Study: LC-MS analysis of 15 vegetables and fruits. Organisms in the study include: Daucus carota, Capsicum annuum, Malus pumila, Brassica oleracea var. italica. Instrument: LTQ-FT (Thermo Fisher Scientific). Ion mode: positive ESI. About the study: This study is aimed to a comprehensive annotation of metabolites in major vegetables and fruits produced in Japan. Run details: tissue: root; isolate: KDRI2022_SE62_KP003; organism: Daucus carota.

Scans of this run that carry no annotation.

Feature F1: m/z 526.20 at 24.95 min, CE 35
300.26 86
322.15 12
334.16 18
354.84 13
366.81 13
379.87 15
395.06 35
395.82 12
410.30 20
454.27 22
479.78 34
481.02 12
490.07 13
497.32 20
499.97 14
508.01 100
509.24 44
517.21 14

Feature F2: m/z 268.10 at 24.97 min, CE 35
135.90 100

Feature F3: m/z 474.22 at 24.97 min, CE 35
162.90 23
241.20 12
242.08 11
276.91 12
288.96 23
293.95 72
306.98 18
311.80 100
324.89 85
342.53 15
344.39 11
355.32 14
392.62 19
427.79 12
441.11 16
456.11 33
464.73 26
467.83 14

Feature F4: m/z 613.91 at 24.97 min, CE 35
231.12 7
346.25 7
347.16 21
355.23 48
434.02 11
466.20 9
481.35 15
482.85 13
484.24 100
538.11 11
539.24 11
556.23 7
564.34 17
574.94 10
578.22 8
582.47 10
595.64 68
596.50 6

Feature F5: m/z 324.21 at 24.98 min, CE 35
212.05 3
268.12 100
279.06 1

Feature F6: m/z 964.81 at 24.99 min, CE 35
302.29 75
329.27 100
568.03 46
733.89 21
772.04 44

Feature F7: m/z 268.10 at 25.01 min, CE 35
135.90 100

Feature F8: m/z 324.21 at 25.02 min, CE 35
212.12 4
268.12 100

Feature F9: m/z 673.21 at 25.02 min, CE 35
243.96 18
332.15 100
342.35 13
429.06 23
443.18 58
492.80 24
503.31 14
508.13 23
555.36 18
565.10 12
575.03 54
606.88 40
655.27 50

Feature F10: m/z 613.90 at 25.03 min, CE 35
355.17 100
356.21 13
358.09 9
363.45 13
395.10 18
452.72 8
460.17 8
482.11 19
484.13 99
517.97 16
538.03 12
550.98 7
553.59 32
567.00 7
567.81 10
580.87 43
587.12 11
595.21 14

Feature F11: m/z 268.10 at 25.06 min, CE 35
135.88 100

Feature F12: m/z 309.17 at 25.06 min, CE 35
172.04 2
224.07 100
232.15 2
250.07 5
290.94 3
292.20 2

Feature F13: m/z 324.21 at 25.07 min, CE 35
211.98 3
268.12 100
278.99 1

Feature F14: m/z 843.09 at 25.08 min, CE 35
445.10 21
540.54 31
598.56 97
602.84 92
681.20 42
700.50 23
707.89 36
817.11 100
825.60 80

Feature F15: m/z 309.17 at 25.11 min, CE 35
172.01 2
224.07 100
232.10 2
249.96 5
273.05 1
291.11 2
292.15 2
296.95 1

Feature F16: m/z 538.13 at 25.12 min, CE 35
230.98 7
306.09 12
317.11 5
333.99 100
409.05 70
444.96 2
463.06 2
520.13 16
521.36 2

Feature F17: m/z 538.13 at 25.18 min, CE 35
231.06 5
306.08 11
317.09 5
334.00 100
409.08 70
474.87 1
520.17 10

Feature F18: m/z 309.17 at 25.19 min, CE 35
172.06 3
178.98 1
179.93 1
224.03 100
232.04 2
250.08 5
290.98 7
292.20 5
297.31 1
299.59 2
300.32 1

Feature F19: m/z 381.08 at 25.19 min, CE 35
200.81 34
219.00 39
226.28 5
233.14 7
249.19 47
250.16 9
260.99 8
276.96 14
290.93 19
292.55 6
299.06 10
317.33 5
321.01 7
335.14 14
337.33 7
345.45 8
362.98 100
372.28 6

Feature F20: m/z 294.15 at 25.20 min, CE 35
248.09 1
249.04 14
258.10 1
276.11 100

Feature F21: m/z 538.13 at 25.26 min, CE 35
231.01 7
306.02 12
317.13 6
334.01 100
409.07 73
463.19 1
475.16 1
520.17 11

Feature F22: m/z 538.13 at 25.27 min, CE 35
231.00 10
232.16 3
288.18 1
306.03 10
307.07 10
316.98 2
318.16 6
334.09 76
335.12 100
391.98 2
393.04 2
409.15 46
410.03 78
464.15 1
521.05 17

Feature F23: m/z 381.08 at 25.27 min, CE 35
200.87 38
219.10 32
250.08 6
261.11 6
276.91 7
290.98 19
317.15 11
321.01 40
325.11 8
333.60 10
334.75 18
336.37 23
339.80 9
352.10 7
362.97 100
365.18 14
372.56 13
380.70 10

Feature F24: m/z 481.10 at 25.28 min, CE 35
319.00 1
334.06 2
335.00 1
352.04 100
463.23 10

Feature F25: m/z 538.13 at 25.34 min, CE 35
231.04 9
231.96 5
263.34 1
289.74 1
305.97 11
307.01 8
316.97 5
318.00 4
333.99 92
335.07 100
392.99 1
409.07 62
410.07 74
464.13 1
475.79 1
520.29 5
521.25 17

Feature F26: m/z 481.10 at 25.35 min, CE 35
199.05 1
230.91 1
319.01 1
334.05 2
335.10 2
352.08 100
463.18 5
472.72 1

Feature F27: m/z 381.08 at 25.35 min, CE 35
200.97 25
212.81 12
219.01 46
248.41 9
260.97 20
283.22 9
290.90 26
299.00 10
307.02 10
308.27 9
317.15 9
318.96 9
320.92 33
325.52 9
335.12 21
346.69 11
359.23 9
362.99 100

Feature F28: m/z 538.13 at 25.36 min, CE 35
230.92 3
233.06 3
306.02 2
308.12 10
317.04 2
318.18 3
319.09 5
334.05 21
335.18 33
336.10 100
409.03 9
410.15 15
411.09 78
477.25 1
522.14 15
531.55 2

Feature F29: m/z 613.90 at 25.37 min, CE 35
329.93 17
355.10 100
363.10 23
371.67 45
374.82 19
381.14 16
409.37 29
420.54 25
447.35 20
484.27 46
485.15 92
527.05 32
532.95 31
561.92 18
564.30 23
585.17 24
595.25 25
596.07 71

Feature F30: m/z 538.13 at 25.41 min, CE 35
180.96 1
230.98 5
232.04 2
288.94 1
306.13 6
307.12 10
316.94 3
318.02 6
333.99 90
334.96 100
392.10 1
409.07 58
410.03 88
463.43 1
475.92 1
520.19 4
521.14 21

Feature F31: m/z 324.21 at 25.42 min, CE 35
212.02 3
268.15 100
278.97 2

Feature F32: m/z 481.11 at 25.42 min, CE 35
333.97 1
335.07 2
352.07 100
463.18 7

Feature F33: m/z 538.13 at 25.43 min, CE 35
231.02 4
233.10 4
306.01 3
307.57 3
308.19 8
318.99 6
334.01 13
335.04 11
336.08 100
409.07 4
410.35 17
411.02 71
465.12 1
522.10 18
523.45 1

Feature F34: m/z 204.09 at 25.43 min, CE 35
59.80 4
85.91 4
86.96 3
95.81 20
96.84 4
113.93 63
125.86 52
126.91 8
137.88 24
143.98 27
144.98 8
149.92 5
155.99 22
162.06 5
162.87 61
167.92 100
180.89 16
185.95 64

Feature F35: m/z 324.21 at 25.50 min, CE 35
212.03 3
268.13 100

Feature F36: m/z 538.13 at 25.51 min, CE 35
230.96 3
232.99 3
305.97 2
307.01 2
308.11 12
319.08 5
333.97 14
335.14 18
335.96 100
409.19 8
410.26 10
411.05 79
522.21 18

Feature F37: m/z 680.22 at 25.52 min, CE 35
280.88 14
298.85 29
320.20 11
340.65 14
346.37 34
364.74 100
400.12 10
449.32 15
460.70 12
470.82 12
472.67 23
496.76 26
517.82 31
530.02 15
590.03 30
617.96 16
644.64 15
662.40 83

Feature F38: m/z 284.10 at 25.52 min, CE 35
151.95 100
168.94 3
171.75 1
265.16 1
266.06 1

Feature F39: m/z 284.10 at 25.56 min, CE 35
151.91 100
168.90 2

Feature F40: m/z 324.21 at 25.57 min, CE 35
212.02 3
268.09 100
279.08 1

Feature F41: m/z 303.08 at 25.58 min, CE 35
155.93 7
165.03 17
212.91 15
226.83 9
234.07 9
241.23 7
246.97 6
256.44 8
257.14 27
261.89 81
273.50 6
275.19 9
279.56 24
280.23 8
285.04 100
286.15 7
293.62 16
294.27 6

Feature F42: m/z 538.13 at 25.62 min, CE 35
231.02 6
306.00 12
317.10 5
334.03 100
409.07 68
520.14 11

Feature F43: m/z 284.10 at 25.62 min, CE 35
151.93 100
168.86 1
171.87 1

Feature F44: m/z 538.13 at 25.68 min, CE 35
230.97 7
306.02 13
317.03 5
333.99 100
409.07 72
520.16 11

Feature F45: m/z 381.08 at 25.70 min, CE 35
200.80 24
213.11 97
219.02 26
248.89 11
265.95 13
284.14 11
291.05 8
302.76 7
310.03 9
321.01 25
321.76 7
335.23 14
345.15 13
348.69 11
351.42 9
363.05 100
367.66 7
372.40 19

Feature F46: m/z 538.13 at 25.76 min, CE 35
230.98 7
288.86 1
306.00 11
316.99 5
333.99 100
409.09 74
520.17 12

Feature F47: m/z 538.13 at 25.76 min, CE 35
181.03 2
231.00 5
232.03 4
306.04 8
307.10 11
317.17 3
317.99 4
333.96 57
334.99 100
409.01 32
410.07 81
520.64 3
521.27 17

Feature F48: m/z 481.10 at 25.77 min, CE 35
181.12 1
198.99 1
265.14 1
316.88 1
318.90 2
334.05 2
335.00 2
352.03 100
463.19 10

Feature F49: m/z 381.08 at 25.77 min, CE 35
200.92 10
202.04 9
213.10 100
219.11 17
249.17 5
284.20 5
290.69 16
310.10 13
321.01 37
335.27 18
347.04 5
353.26 11
361.15 5
363.03 51
369.57 6
371.75 13
373.01 7
375.47 58

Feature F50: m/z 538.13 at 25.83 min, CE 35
230.92 5
231.98 4
306.02 9
307.08 13
317.26 3
318.15 5
334.00 69
335.08 100
391.20 1
392.25 2
409.06 39
410.03 93
448.72 1
464.20 2
476.07 2
521.11 22

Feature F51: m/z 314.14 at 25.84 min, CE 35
129.89 1
134.87 29
135.96 6
170.99 3
179.05 1
195.11 1
199.00 11
243.15 3
249.54 2
251.02 1
269.12 1
270.26 3
272.77 2
278.88 2
296.26 53
296.87 100
304.81 1
305.64 1

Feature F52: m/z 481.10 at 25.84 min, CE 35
319.03 2
334.11 2
335.03 1
352.04 100
463.16 9

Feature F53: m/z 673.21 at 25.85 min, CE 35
327.03 13
428.57 24
439.20 24
499.16 16
526.14 11
527.30 71
533.15 13
547.09 48
575.06 30
592.13 24
600.63 32
628.72 24
637.08 54
638.32 62
650.56 12
654.52 19
655.58 100
656.56 11

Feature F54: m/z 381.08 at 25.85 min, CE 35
200.90 9
213.19 100
219.05 19
266.07 12
272.92 6
276.88 5
289.01 5
290.91 6
291.99 5
302.77 4
310.16 15
316.95 6
321.08 9
335.23 30
338.02 11
339.96 5
363.17 71
375.29 71

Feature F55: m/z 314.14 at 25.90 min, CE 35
134.87 19
135.94 4
171.04 2
199.06 6
213.04 1
243.16 2
270.07 1
278.92 1
295.99 15
296.88 100
305.52 1

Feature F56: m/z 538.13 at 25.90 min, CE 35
231.07 7
232.08 6
305.99 4
306.98 9
317.09 5
318.08 6
334.00 66
335.06 100
409.10 45
410.05 77
437.09 1
476.16 1
520.40 4
521.20 14

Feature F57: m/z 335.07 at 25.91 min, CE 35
173.02 4
195.09 24
200.96 9
203.02 9
212.30 4
260.17 6
261.28 6
274.40 5
289.01 34
289.88 9
296.57 4
299.10 10
304.19 5
307.13 14
316.98 100
317.80 5
322.99 16
325.89 11

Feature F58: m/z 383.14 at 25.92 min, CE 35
144.94 5
174.95 2
203.08 11
217.03 7
221.03 12
227.10 7
245.05 9
263.05 74
287.19 1
299.19 3
329.26 5
347.14 17
348.17 6
365.14 100

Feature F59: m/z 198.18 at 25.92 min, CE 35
66.83 17
68.90 47
71.86 20
78.88 20
80.88 73
82.95 100
85.92 20
92.91 47
94.93 56
96.94 88
99.87 31
106.98 68
110.86 44
113.93 45
120.94 55
128.07 37
156.00 23
179.99 83

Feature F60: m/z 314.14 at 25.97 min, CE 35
134.83 18
135.99 2
171.08 1
199.00 3
270.18 1
271.21 2
278.95 2
295.62 4
296.69 100
305.49 1

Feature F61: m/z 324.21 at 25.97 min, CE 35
211.98 3
268.13 100

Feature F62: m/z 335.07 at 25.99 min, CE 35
122.95 8
181.04 7
195.09 20
201.98 17
203.04 9
215.14 7
239.11 9
252.09 7
287.00 9
288.99 32
291.02 7
301.11 9
303.69 7
307.04 10
317.00 100
318.07 7
321.54 8
325.71 9

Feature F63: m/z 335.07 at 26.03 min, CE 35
139.27 5
173.03 10
194.91 27
200.97 8
202.98 11
230.24 6
239.13 6
243.29 6
245.80 8
253.95 5
289.03 51
290.12 13
299.13 16
306.83 12
316.30 11
317.07 100
318.16 8
318.96 15

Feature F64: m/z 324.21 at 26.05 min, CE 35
212.09 3
268.12 100
279.02 2

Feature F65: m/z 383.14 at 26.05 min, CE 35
145.01 2
175.03 2
203.04 7
217.07 5
221.02 11
227.09 5
231.09 1
239.07 1
245.08 8
263.01 63
274.98 1
299.07 2
308.06 1
329.17 5
347.13 15
348.25 4
365.13 100
376.50 2

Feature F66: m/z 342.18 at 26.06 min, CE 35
115.81 34
162.80 8
199.07 11
208.15 7
227.14 42
239.08 7
254.40 14
263.04 7
263.71 15
284.24 8
295.77 7
296.79 33
300.81 15
324.08 100
325.23 15
330.58 12
333.44 24
336.07 15

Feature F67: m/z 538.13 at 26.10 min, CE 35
231.03 6
306.11 12
317.15 6
334.01 100
409.04 72
445.18 1
520.17 10

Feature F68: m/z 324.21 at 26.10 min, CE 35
212.14 3
268.13 100
278.89 1

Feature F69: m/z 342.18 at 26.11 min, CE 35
115.96 28
180.15 10
211.04 5
227.08 22
229.26 7
296.32 15
297.30 7
298.28 10
299.47 9
300.86 16
303.75 7
309.74 7
319.81 10
324.08 100
325.14 16
330.64 12
333.33 7
336.63 25

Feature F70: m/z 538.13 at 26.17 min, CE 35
230.95 10
306.03 12
317.06 5
334.11 100
409.15 84
520.13 15

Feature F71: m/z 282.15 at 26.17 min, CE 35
84.94 6
145.03 2
162.87 7
169.85 14
179.92 1
181.00 2
201.10 1
210.95 5
228.95 100
236.07 3
240.93 1
245.80 5
246.84 38
263.20 2
264.15 7
265.37 3
266.04 5
272.61 3

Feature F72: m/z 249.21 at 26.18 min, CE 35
100.85 8
114.88 32
116.34 3
117.04 13
144.02 13
161.15 2
171.71 2
173.00 100
174.97 11
188.98 3
191.16 2
192.96 9
203.00 4
204.91 2
221.13 3
225.96 2
230.95 22
239.98 21

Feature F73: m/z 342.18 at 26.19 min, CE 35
115.93 30
134.77 15
227.17 22
241.46 13
263.52 11
270.80 10
279.23 11
296.25 29
297.13 16
300.93 16
303.61 12
316.24 13
322.01 17
324.06 100
330.83 30
333.63 16
336.07 17
336.73 31

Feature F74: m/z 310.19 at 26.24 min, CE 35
97.98 4
115.96 7
125.95 14
172.14 4
194.95 30
213.05 100
224.13 5
225.06 8
247.09 4
264.21 9
278.71 5
281.83 4
286.90 6
291.49 7
292.17 18
293.34 6
300.61 7
301.29 3
